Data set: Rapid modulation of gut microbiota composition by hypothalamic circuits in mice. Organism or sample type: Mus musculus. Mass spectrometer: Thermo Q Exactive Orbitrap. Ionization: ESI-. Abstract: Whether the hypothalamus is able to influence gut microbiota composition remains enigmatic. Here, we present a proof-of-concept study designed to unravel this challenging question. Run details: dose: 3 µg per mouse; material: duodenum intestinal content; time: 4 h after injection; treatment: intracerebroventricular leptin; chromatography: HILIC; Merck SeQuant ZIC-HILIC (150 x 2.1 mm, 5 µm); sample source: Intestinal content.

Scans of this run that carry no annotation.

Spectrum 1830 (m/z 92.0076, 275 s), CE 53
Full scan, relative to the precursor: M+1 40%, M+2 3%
# over 50%
56.703, 65.135, 65.179, 86.706, 88.499

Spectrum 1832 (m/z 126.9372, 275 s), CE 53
# over 50%
82.947
# 10 to 50%
91.990
# up to 10%
108.146

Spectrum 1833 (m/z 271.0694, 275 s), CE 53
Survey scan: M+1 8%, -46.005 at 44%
# over 50%
92.026, 135.032
# 10 to 50%
65.015, 66.010, 191.829, 217.248, 237.844
# up to 10%
55.055, 152.846, 161.904, 203.846

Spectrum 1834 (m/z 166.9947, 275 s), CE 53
# over 50%
68.996
# 10 to 50%
53.859, 55.301, 78.137, 81.765, 82.392, 91.992, 105.259

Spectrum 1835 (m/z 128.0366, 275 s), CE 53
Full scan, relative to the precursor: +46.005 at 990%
# over 50%
91.994, 128.037
# 10 to 50%
60.538, 61.589

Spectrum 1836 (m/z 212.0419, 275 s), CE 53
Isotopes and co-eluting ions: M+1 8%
# over 50%
61.988
# up to 10%
60.305, 61.533, 69.502, 84.152, 91.991, 161.326

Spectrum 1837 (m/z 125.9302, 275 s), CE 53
# over 50%
91.992, 125.930
# 10 to 50%
57.972, 103.926

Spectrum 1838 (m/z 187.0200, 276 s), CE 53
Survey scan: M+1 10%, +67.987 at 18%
# over 50%
58.976, 59.499, 62.316, 65.368, 87.550, 91.992, 122.422, 153.429
# 10 to 50%
51.015

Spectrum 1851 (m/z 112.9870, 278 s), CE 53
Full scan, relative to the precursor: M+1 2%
# over 50%
68.996
# up to 10%
112.987

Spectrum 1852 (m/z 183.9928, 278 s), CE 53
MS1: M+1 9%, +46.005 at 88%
# over 50%
68.996
# 10 to 50%
69.999, 113.990
# up to 10%
89.035, 91.989, 91.994, 97.867, 112.987, 126.051

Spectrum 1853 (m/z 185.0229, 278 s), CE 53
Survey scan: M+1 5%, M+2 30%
# over 50%
68.996
# 10 to 50%
80.271, 96.961, 114.991

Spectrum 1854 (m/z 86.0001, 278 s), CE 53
# over 50%
86.000
# up to 10%
55.993, 60.469, 61.931, 71.344

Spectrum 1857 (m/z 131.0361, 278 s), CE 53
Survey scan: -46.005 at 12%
# over 50%
86.941, 91.990
# 10 to 50%
63.939, 66.069

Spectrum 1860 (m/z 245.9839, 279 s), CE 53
# over 50%
61.988
# 10 to 50%
91.993
# up to 10%
51.131, 72.642, 74.569, 108.329, 119.273, 160.017

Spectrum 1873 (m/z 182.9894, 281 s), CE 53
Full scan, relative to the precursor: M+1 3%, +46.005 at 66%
# over 50%
68.996
# 10 to 50%
112.987

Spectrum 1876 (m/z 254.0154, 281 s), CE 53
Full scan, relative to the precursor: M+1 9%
# over 50%
61.988
# up to 10%
91.991, 94.910, 96.896, 150.062

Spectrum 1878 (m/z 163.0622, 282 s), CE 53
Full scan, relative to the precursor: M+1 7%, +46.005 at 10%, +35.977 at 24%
# over 50%
59.014, 73.029, 118.158
# 10 to 50%
99.925

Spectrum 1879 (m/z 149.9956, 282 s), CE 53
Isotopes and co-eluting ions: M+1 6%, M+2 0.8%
# over 50%
91.988, 91.995
# 10 to 50%
119.134, 130.027

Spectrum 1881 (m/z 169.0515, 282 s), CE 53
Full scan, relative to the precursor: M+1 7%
# over 50%
91.992
# 10 to 50%
67.019, 112.930, 123.976, 169.051

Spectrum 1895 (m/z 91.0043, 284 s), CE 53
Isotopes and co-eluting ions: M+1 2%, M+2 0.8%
# over 50%
50.389, 54.982, 80.961, 88.681

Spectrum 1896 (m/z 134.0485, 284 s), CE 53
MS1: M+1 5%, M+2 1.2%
# over 50%
134.049
# 10 to 50%
92.026, 107.038
# up to 10%
65.015, 66.010, 68.026, 91.988, 91.993

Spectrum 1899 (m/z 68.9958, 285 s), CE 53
# over 50%
53.340, 55.402, 57.941, 60.174

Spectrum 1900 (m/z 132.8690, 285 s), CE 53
# over 50%
68.996, 132.869
# 10 to 50%
71.014, 91.991, 112.987, 115.005
# up to 10%
50.954

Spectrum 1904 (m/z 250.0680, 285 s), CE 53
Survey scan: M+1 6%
# over 50%
61.988
# up to 10%
50.382, 51.696, 60.553, 61.341, 61.830, 64.132, 77.536, 91.988, 153.359

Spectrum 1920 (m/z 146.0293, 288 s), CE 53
# over 50%
50.085, 51.515, 58.996, 91.989, 130.026, 133.470

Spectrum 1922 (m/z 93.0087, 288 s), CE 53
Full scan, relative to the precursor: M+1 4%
# over 50%
65.015, 93.010
# 10 to 50%
64.007, 65.999

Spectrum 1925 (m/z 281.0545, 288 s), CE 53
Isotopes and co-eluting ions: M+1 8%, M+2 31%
# over 50%
50.019, 58.062, 65.082, 67.028, 68.009, 69.948, 77.105, 90.038, 97.130, 103.029, 110.096, 111.129, 117.907, 120.152, 126.905, 137.984, 143.903, 155.927, 164.075, 165.836, 191.896, 195.971, 205.201, 214.831, 215.221, 219.992, 252.216, 253.893, 255.205, 267.807

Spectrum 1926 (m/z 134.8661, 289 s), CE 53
# over 50%
92.026
# 10 to 50%
65.015, 66.010, 134.867
# up to 10%
89.025, 106.029, 108.041

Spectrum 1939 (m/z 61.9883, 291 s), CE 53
# over 50%
61.988

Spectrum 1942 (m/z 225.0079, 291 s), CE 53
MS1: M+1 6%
# over 50%
80.966
# 10 to 50%
79.958
# up to 10%
58.030, 175.182, 225.007

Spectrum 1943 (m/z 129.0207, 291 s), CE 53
# over 50%
84.944
# 10 to 50%
57.911, 85.030, 91.993, 116.897

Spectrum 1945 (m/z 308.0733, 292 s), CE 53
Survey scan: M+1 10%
# over 50%
61.988
# up to 10%
51.794, 60.530, 60.825, 62.527, 67.537, 69.832, 79.958, 91.990, 173.415

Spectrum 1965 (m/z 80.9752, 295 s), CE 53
# over 50%
55.239, 57.494, 59.393, 59.995, 79.055

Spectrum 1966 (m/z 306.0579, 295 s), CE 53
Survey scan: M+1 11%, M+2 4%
# over 50%
61.988
# up to 10%
91.991

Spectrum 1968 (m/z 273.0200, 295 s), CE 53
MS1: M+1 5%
# over 50%
68.996
# 10 to 50%
89.025, 91.989, 91.994, 112.988
# up to 10%
58.087, 158.803

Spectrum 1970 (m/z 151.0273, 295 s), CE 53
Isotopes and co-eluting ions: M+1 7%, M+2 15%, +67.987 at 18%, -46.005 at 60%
# over 50%
108.022, 151.028
# 10 to 50%
65.999, 88.082, 91.994, 127.061

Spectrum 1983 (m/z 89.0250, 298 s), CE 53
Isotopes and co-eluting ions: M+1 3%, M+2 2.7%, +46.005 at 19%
# over 50%
89.025
# up to 10%
63.849, 65.809, 67.276, 69.455, 71.014, 79.192, 87.010

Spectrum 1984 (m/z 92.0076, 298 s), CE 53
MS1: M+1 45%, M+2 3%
# over 50%
51.628, 52.589, 57.183, 76.595, 78.691, 87.440

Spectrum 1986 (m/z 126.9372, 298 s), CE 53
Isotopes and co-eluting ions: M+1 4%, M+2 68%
# over 50%
82.947
# 10 to 50%
80.966
# up to 10%
96.068

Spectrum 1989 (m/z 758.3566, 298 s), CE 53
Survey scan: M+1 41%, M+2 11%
# over 50%
79.958, 514.284
# 10 to 50%
80.966
# up to 10%
106.982, 124.009
